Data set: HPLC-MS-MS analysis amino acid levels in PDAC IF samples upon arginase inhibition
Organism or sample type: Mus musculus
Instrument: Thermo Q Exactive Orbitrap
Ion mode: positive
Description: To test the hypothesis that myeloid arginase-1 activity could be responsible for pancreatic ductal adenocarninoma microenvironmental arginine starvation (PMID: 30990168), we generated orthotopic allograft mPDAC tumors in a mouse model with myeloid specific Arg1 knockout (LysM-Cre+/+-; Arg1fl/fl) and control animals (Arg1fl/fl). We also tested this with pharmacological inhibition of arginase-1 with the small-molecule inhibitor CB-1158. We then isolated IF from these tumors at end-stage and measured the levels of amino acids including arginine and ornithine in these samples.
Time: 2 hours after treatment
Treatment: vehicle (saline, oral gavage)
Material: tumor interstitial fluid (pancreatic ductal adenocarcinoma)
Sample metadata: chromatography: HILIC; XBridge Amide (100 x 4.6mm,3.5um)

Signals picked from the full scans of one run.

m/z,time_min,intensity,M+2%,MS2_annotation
112.8956,3.54,1.6e6,-,
120.9661,3.54,1.3e6,-,
81.9878,3.54,1.0e6,-,
96.9217,3.54,8.3e5,-,
297.1326,3.65,1.4e6,-,
119.0854,3.65,1.4e6,-,
295.1170,3.65,1.3e6,-,
473.2636,3.68,1.0e7,4,
445.2327,3.68,3.1e6,4,
445.2452,3.68,1.6e6,8,
316.3204,3.68,7.3e5,-,
83.0602,3.70,1.3e7,-,
228.1956,3.70,6.1e6,1,
214.1799,3.70,2.0e6,-,
288.2893,3.70,1.6e6,-,
95.0603,3.70,1.2e6,-,
404.2186,3.70,1.2e6,-,
118.0861,3.70,9.1e5,-,C5H12NO2+
134.0599,3.70,8.4e5,-,
166.0861,3.70,8.0e5,-,
81.0447,3.75,3.2e6,-,
181.0282,3.83,2.4e6,-,
81.0447,3.88,3.1e6,-,
358.3672,3.88,2.7e6,2,C22H48NO2+
326.3776,3.98,9.8e5,-,
360.3617,4.03,5.0e6,3,C25H46N+
298.3464,4.03,1.1e6,-,
114.0661,4.05,2.4e6,-,
64.0159,4.05,1.6e6,-,
95.0602,4.05,1.2e6,-,
332.3305,4.08,2.8e7,3,C23H42N [M]+
288.2894,4.08,1.1e6,-,
270.3152,4.08,7.6e5,-,
304.2994,4.10,2.2e7,2,
83.0602,4.10,1.4e7,-,
81.0447,4.10,4.2e6,-,
447.1510,4.10,3.3e6,7,
467.2483,4.10,1.3e6,-,
218.9816,4.10,9.2e5,13,
212.1641,4.10,8.0e5,-,
387.2133,4.13,2.8e8,3,
425.1691,4.13,4.9e7,6,
445.2664,4.13,2.1e7,3,
409.1952,4.13,1.5e7,2,
284.3308,4.13,8.6e6,2,
463.1250,4.13,4.1e6,14,
198.0523,4.13,2.7e6,-,
258.2789,4.13,1.8e6,-,
300.2892,4.13,1.7e6,-,
431.2392,4.13,8.6e5,-,
483.2223,4.15,2.8e6,6,
256.2996,4.15,2.0e6,-,
426.3571,4.15,1.5e6,-,
424.3412,4.15,1.1e6,-,
428.3725,4.15,8.1e5,-,
496.3388,4.17,2.8e7,2,LPC 16:0; C24H50NO7P [M+H]+
79.9896,4.17,3.5e6,-,
230.2475,4.17,2.9e6,-,
64.0159,4.17,2.5e6,-,
400.3413,4.17,1.3e6,-,
218.9429,4.17,8.8e5,-,
136.9400,4.20,3.1e6,14,
112.8956,4.20,8.8e5,-,
140.0015,4.22,1.1e6,-,
199.0387,4.22,1.0e6,-,
203.2227,4.22,9.1e5,-,
222.0546,4.24,3.7e6,-,
165.0507,4.24,2.1e6,14,
146.1650,4.24,1.8e6,-,
245.2333,4.24,8.8e5,-,
181.0281,4.27,1.3e7,1,
241.0492,4.27,1.4e6,-,
222.0047,4.27,1.2e6,-,
199.0009,4.27,1.1e6,-,
200.0227,4.27,1.1e6,-,
237.9786,4.27,1.1e6,10,
239.0788,4.29,5.5e6,1,
120.9661,4.29,1.3e6,-,
116.0705,4.29,8.0e5,-,
95.0602,4.41,1.3e6,-,
247.1662,4.41,1.1e6,-,
81.0447,4.44,4.3e6,-,
118.0861,4.46,1.0e6,-,C5H12NO2+
83.0603,4.49,1.3e7,-,
230.1149,4.49,7.5e5,7,
214.1410,4.51,1.7e6,-,
90.0549,4.51,1.3e6,-,
132.1018,4.56,2.3e6,-,
118.0861,4.56,1.0e6,-,C5H12NO2+
114.0661,4.59,2.6e6,-,
365.1563,4.59,9.5e5,-,
321.1303,4.66,9.4e5,-,
114.0661,4.95,2.5e6,-,
285.2280,4.95,1.9e6,1,
139.9145,4.95,1.3e6,-,
81.0447,4.98,5.2e6,-,
95.0602,4.98,1.5e6,-,
387.2134,5.10,1.5e8,3,
192.1592,5.12,4.6e7,-,Triisopropanolamine; C9H21NO3 [M+H]+
425.1693,5.12,2.4e7,6,
304.2994,5.12,1.4e7,3,C21H38N+
332.3307,5.12,1.2e7,3,
230.2476,5.12,1.1e7,-,
284.3308,5.12,9.0e6,1,
409.1952,5.12,5.5e6,3,
256.2996,5.12,3.7e6,-,
258.2789,5.12,2.2e6,-,
360.3618,5.12,1.6e6,-,
228.2683,5.12,1.6e6,-,
300.2892,5.12,1.6e6,-,
302.3049,5.12,1.3e6,-,
370.2583,5.12,1.2e6,-,
430.3888,5.12,7.8e5,-,
214.2526,5.12,7.7e5,-,
445.2665,5.14,9.4e6,3,
426.3570,5.14,5.3e6,-,
428.3728,5.14,2.6e6,-,
463.1251,5.14,2.0e6,13,
448.3412,5.14,1.9e6,-,
200.2370,5.14,1.4e6,-,
483.2224,5.14,1.4e6,6,
447.1511,5.14,1.2e6,5,
402.3574,5.14,9.8e5,-,
83.0603,5.17,1.6e7,-,
300.2012,5.17,5.9e6,2,
344.2272,5.17,4.7e6,-,
424.3414,5.17,3.4e6,-,
388.2529,5.17,3.0e6,-,
453.2088,5.17,2.3e6,5,
432.2795,5.17,2.2e6,-,
476.3057,5.17,1.6e6,-,
497.2350,5.17,1.3e6,-,
283.1748,5.17,8.7e5,-,
400.3413,5.19,5.5e6,-,
321.1304,5.19,5.3e6,5,
365.1565,5.19,4.8e6,6,
277.1044,5.19,4.6e6,6,
256.1752,5.19,3.3e6,-,
409.1826,5.19,3.3e6,6,
239.1486,5.19,3.1e6,-,
230.1150,5.19,2.4e6,6,
305.1565,5.19,1.1e6,-,
214.1411,5.22,5.0e6,-,
195.1224,5.22,2.5e6,-,
233.0782,5.22,2.0e6,7,
217.1044,5.22,1.0e6,-,
261.1306,5.22,8.9e5,-,
114.0661,5.24,2.5e6,-,
79.9896,5.24,2.1e6,-,
398.3254,5.24,1.1e6,-,
233.2008,5.24,1.1e6,-,
123.0551,5.29,3.2e7,-,
285.2280,5.29,2.7e7,1,
227.1750,5.29,2.4e7,1,
265.1310,5.29,6.9e6,6,
249.1570,5.29,4.6e6,-,
189.0521,5.34,9.4e5,7,
329.3156,5.41,1.6e6,2,
372.3100,5.41,9.3e5,-,
136.9400,5.43,1.8e6,-,
118.0861,5.43,9.7e5,-,C5H12NO2+
398.3117,5.46,5.0e6,3,
81.0447,5.46,4.7e6,-,
340.2588,5.46,3.3e6,-,C18H34N3O3+
362.2407,5.46,2.8e6,2,
378.2145,5.46,1.9e6,6,
370.2944,5.48,9.1e5,-,
480.3440,5.51,7.7e5,-,
81.0447,5.58,4.1e6,-,
353.2316,5.65,2.4e6,2,C20H33O5+
83.0602,5.73,1.4e7,-,
438.2972,5.73,2.3e6,4,
496.3389,5.75,9.4e7,3,LPC 16:0; C24H50NO7P [M+H]+
482.3597,5.77,2.6e6,4,
301.2844,5.80,4.0e6,2,
494.3235,5.80,2.5e6,-,
482.3236,5.80,2.3e6,3,
453.3428,5.82,8.8e6,4,C24H45N4O4+
491.2988,5.82,8.6e6,5,
130.1589,5.82,6.1e6,-,
470.3693,5.82,1.3e6,5,
300.1987,5.82,1.2e6,5,
480.3082,5.82,8.2e5,-,
475.3247,5.85,1.2e7,4,
454.2922,5.85,2.3e6,-,
478.2921,5.85,1.0e6,-,
468.3077,5.85,9.6e5,-,
387.2134,5.85,8.4e5,-,
79.9896,5.87,2.1e6,-,
123.0551,5.87,1.5e6,-,C6H6N2O [M+H]+
228.1743,5.89,2.8e6,2,C16H22N+
289.2229,5.89,7.2e5,-,
314.2320,5.94,9.7e5,-,
153.0657,5.97,1.1e6,-,
81.0447,5.99,3.7e6,-,
208.1540,6.04,3.0e6,-,C9H22NO4+
132.1018,6.04,2.2e6,-,
331.1510,6.04,1.3e6,-,
118.0861,6.04,9.4e5,-,C5H12NO2+
288.2165,6.07,8.5e5,-,
